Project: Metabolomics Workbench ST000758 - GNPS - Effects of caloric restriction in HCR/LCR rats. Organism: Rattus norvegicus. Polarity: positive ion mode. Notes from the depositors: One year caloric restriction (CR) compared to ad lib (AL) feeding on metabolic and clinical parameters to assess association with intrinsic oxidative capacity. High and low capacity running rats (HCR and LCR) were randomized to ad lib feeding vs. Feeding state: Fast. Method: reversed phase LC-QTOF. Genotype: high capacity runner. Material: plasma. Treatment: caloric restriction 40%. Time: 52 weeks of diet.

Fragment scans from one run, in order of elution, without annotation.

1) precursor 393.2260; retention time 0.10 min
mz <- c(57.080, 88.110, 115.077, 149.022, 150.026, 151.032, 167.025, 167.036, 168.042, 198.947, 201.026, 210.852, 210.910, 228.931, 279.152, 288.927, 290.923, 333.140, 348.924, 351.113, 376.324)
intensity <- c(3, 3, 10, 100, 32, 8, 7, 12, 7, 10, 2, 8, 8, 3, 3, 12, 9, 6, 10, 10, 10)

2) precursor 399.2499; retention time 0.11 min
mz <- c(57.071, 101.096, 143.013, 172.953, 173.043, 173.097, 174.933, 180.981, 199.073, 214.952, 230.894, 256.963, 274.976, 299.160, 321.211, 338.969, 346.932, 356.975, 381.285, 381.310, 382.371, 399.248)
intensity <- c(2, 3, 3, 3, 3, 2, 4, 4, 21, 3, 2, 16, 12, 32, 2, 49, 2, 10, 3, 9, 10, 100)

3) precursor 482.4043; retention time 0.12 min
mz <- c(89.054, 89.061, 117.088, 133.085, 177.113, 257.002, 283.174, 312.919, 391.901, 465.376, 465.389, 482.402)
intensity <- c(2, 10, 4, 10, 11, 3, 82, 2, 7, 42, 14, 100)

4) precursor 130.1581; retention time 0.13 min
mz <- c(57.072, 70.065, 88.114, 88.124, 130.159)
intensity <- c(5, 5, 13, 6, 100)

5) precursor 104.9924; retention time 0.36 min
mz <- c(58.068, 59.071, 60.083, 60.091, 61.086, 64.018, 104.993)
intensity <- c(10, 10, 7, 3, 12, 100, 40)

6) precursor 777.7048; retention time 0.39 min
mz <- c(112.896, 136.939, 218.945, 234.912, 268.827, 284.967, 292.875, 294.874, 300.945, 317.921, 318.923, 458.886, 472.856, 480.934, 498.880, 498.914, 499.896, 530.980, 614.816, 679.871, 717.804, 717.973)
intensity <- c(55, 39, 29, 23, 35, 47, 100, 42, 33, 29, 55, 28, 43, 31, 28, 24, 49, 25, 22, 54, 35, 23)

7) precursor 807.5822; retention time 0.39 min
mz <- c(112.894, 136.940, 218.941, 234.920, 276.904, 292.875, 294.876, 302.949, 308.848, 316.923, 318.912, 332.901, 389.995, 414.910, 458.881, 464.942, 496.911, 717.277, 725.252, 747.171, 755.847, 780.644)
intensity <- c(37, 83, 32, 62, 30, 100, 67, 56, 38, 97, 35, 79, 28, 37, 39, 58, 46, 39, 39, 39, 30, 30)

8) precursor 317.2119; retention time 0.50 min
mz <- c(90.978, 121.069, 129.067, 131.084, 136.940, 141.073, 151.111, 155.084, 167.068, 187.109, 187.145, 196.950, 201.125, 203.180, 218.943, 234.916, 251.166, 257.006, 271.104, 281.193, 299.203, 317.207)
intensity <- c(3, 4, 7, 3, 100, 6, 5, 3, 3, 6, 3, 10, 4, 5, 41, 14, 4, 3, 4, 5, 22, 50)

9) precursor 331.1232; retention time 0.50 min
mz <- c(95.087, 104.993, 125.096, 126.096, 136.120, 145.104, 149.022, 149.133, 152.115, 155.106, 156.111, 162.130, 171.102, 172.106, 196.140, 271.102, 278.220, 289.108, 295.228, 296.229, 314.146, 331.122)
intensity <- c(3, 100, 4, 5, 3, 2, 3, 3, 3, 3, 3, 3, 3, 4, 3, 92, 26, 3, 4, 20, 4, 89)

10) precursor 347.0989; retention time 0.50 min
mz <- c(91.059, 120.967, 166.948, 201.138, 229.160, 287.078, 293.195, 311.203, 315.131, 317.201, 329.214, 347.098)
intensity <- c(1, 100, 1, 1, 1, 84, 2, 3, 1, 1, 8, 43)

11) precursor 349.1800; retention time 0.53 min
mz <- c(78.954, 78.960, 105.071, 117.070, 120.969, 122.925, 122.935, 122.944, 122.966, 164.150, 165.131, 187.074, 267.144, 287.080, 289.081, 289.186, 295.215, 295.227, 296.235, 314.230, 331.200, 349.179)
intensity <- c(3, 5, 1, 1, 3, 8, 2, 1, 26, 2, 2, 1, 2, 14, 26, 2, 1, 2, 5, 3, 4, 100)

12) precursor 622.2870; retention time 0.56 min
mz <- c(86.100, 104.106, 119.088, 208.134, 208.165, 219.174, 369.173, 387.182, 404.218, 409.145, 425.129, 425.141, 426.136, 437.207, 453.145, 453.168, 524.297, 562.087, 563.221, 622.293)
intensity <- c(1, 4, 1, 1, 1, 10, 1, 10, 6, 1, 2, 2, 1, 1, 1, 7, 1, 2, 28, 100)

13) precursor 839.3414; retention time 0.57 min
mz <- c(425.137, 453.168, 839.341)
intensity <- c(28, 100, 10)

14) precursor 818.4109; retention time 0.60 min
mz <- c(105.070, 119.085, 135.080, 267.122, 281.137, 295.117, 387.180, 397.200, 404.206, 415.211, 432.237, 818.410)
intensity <- c(1, 11, 3, 2, 6, 1, 24, 1, 14, 100, 50, 21)

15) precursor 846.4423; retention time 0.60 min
mz <- c(119.086, 135.080, 281.138, 295.118, 397.201, 413.885, 415.211, 432.237, 846.441)
intensity <- c(13, 4, 10, 3, 3, 2, 100, 42, 16)

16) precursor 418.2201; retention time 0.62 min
mz <- c(107.091, 115.059, 115.851, 117.076, 119.086, 120.089, 121.091, 122.098, 129.048, 134.063, 135.079, 136.080, 137.087, 165.096, 267.124, 340.171, 358.169, 383.221, 383.250, 401.202, 401.315, 418.220)
intensity <- c(2, 2, 2, 3, 65, 60, 18, 3, 2, 2, 7, 2, 4, 2, 2, 5, 2, 5, 2, 7, 17, 100)

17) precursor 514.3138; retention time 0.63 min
mz <- c(55.062, 83.088, 100.113, 119.085, 124.992, 135.080, 233.042, 278.073, 281.140, 290.077, 397.206, 415.214, 453.165, 454.159, 456.172, 497.169, 514.314)
intensity <- c(1, 1, 17, 8, 1, 2, 1, 1, 2, 1, 1, 8, 1, 4, 1, 1, 100)

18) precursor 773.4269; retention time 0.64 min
mz <- c(359.220, 437.194, 438.193, 451.722, 453.167, 453.700, 454.169, 455.169)
intensity <- c(3, 36, 1, 1, 100, 1, 8, 11)

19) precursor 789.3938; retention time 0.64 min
mz <- c(375.207, 415.210, 416.202, 433.240, 437.193, 453.167, 454.168, 455.167, 455.191)
intensity <- c(5, 2, 2, 2, 12, 100, 2, 3, 2)

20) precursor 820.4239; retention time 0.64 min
mz <- c(119.086, 120.088, 135.082, 281.141, 387.178, 388.182, 389.184, 389.202, 398.208, 404.208, 405.208, 406.224, 415.211, 416.214, 417.216, 432.240, 433.239, 434.240, 437.192, 453.168, 454.168, 455.163)
intensity <- c(19, 8, 6, 6, 18, 16, 7, 5, 4, 6, 15, 6, 61, 100, 68, 33, 56, 49, 5, 30, 19, 4)

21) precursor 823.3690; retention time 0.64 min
mz <- c(409.160, 415.204, 435.819, 437.191, 453.163, 454.162, 455.161, 787.355, 823.365)
intensity <- c(17, 2, 1, 100, 17, 1, 1, 3, 27)

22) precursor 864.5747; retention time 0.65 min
mz <- c(119.088, 282.144, 297.124, 298.140, 299.143, 415.210, 416.208, 417.210, 417.234, 432.236, 433.211, 433.240, 434.241, 437.189, 449.189, 449.215, 450.146, 450.281, 453.156, 453.171, 454.178, 804.361)
intensity <- c(6, 4, 7, 7, 6, 100, 27, 13, 6, 76, 4, 12, 19, 14, 7, 8, 5, 4, 4, 18, 10, 7)

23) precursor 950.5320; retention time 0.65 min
mz <- c(184.075, 453.164, 454.170, 476.148, 500.306, 518.323, 535.143, 535.176, 535.329, 536.178, 536.332, 653.399, 868.368, 868.392, 890.358, 950.534)
intensity <- c(4, 25, 22, 1, 5, 100, 1, 5, 3, 10, 88, 1, 1, 1, 3, 18)

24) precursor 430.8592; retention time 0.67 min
mz <- c(119.087, 120.088, 133.064, 135.079, 136.086, 177.126, 279.127, 297.131, 414.196, 415.229)
intensity <- c(41, 6, 100, 21, 13, 5, 12, 42, 8, 15)

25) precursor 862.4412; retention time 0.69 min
mz <- c(119.085, 133.062, 135.081, 279.127, 281.137, 281.156, 295.125, 297.135, 397.200, 413.190, 415.211, 416.228, 431.207, 432.238, 433.247, 447.167, 448.186, 448.232, 453.156, 453.170, 476.265, 862.441)
intensity <- c(8, 1, 3, 1, 5, 1, 3, 15, 2, 1, 100, 2, 27, 52, 2, 1, 24, 25, 2, 11, 3, 32)

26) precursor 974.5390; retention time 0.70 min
mz <- c(184.072, 524.314, 542.323, 558.311, 559.316, 560.333, 678.418, 974.536)
intensity <- c(4, 3, 81, 1, 3, 100, 2, 16)

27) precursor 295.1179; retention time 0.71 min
mz <- c(67.055, 79.055, 81.034, 81.071, 93.070, 95.049, 105.070, 107.086, 121.101, 133.066, 133.101, 135.117, 147.117, 151.110, 161.132, 179.143, 231.210, 241.197, 249.219, 259.205, 277.216, 295.118)
intensity <- c(5, 3, 4, 4, 4, 4, 3, 3, 4, 5, 4, 5, 4, 11, 5, 18, 6, 5, 3, 4, 100, 4)

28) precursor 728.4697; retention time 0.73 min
mz <- c(119.085, 135.079, 281.137, 295.117, 397.198, 415.211, 416.214, 417.214, 432.238, 728.467)
intensity <- c(12, 3, 6, 1, 1, 100, 2, 2, 40, 3)

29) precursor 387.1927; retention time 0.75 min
mz <- c(83.049, 105.069, 133.065, 175.014, 227.046, 231.077, 258.062, 275.067, 313.117, 314.123, 327.237, 331.130, 369.188, 370.186, 387.194)
intensity <- c(3, 2, 1, 40, 3, 6, 2, 10, 7, 17, 1, 100, 1, 31, 94)

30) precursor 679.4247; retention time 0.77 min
mz <- c(119.087, 220.189, 265.220, 292.267, 341.178, 359.195, 365.166, 377.205, 383.190, 415.206, 432.231, 437.199, 453.149, 453.171, 455.164, 643.390, 643.422, 661.414, 677.245)
intensity <- c(1, 7, 8, 3, 67, 100, 5, 13, 24, 11, 4, 13, 3, 25, 5, 5, 6, 36, 10)
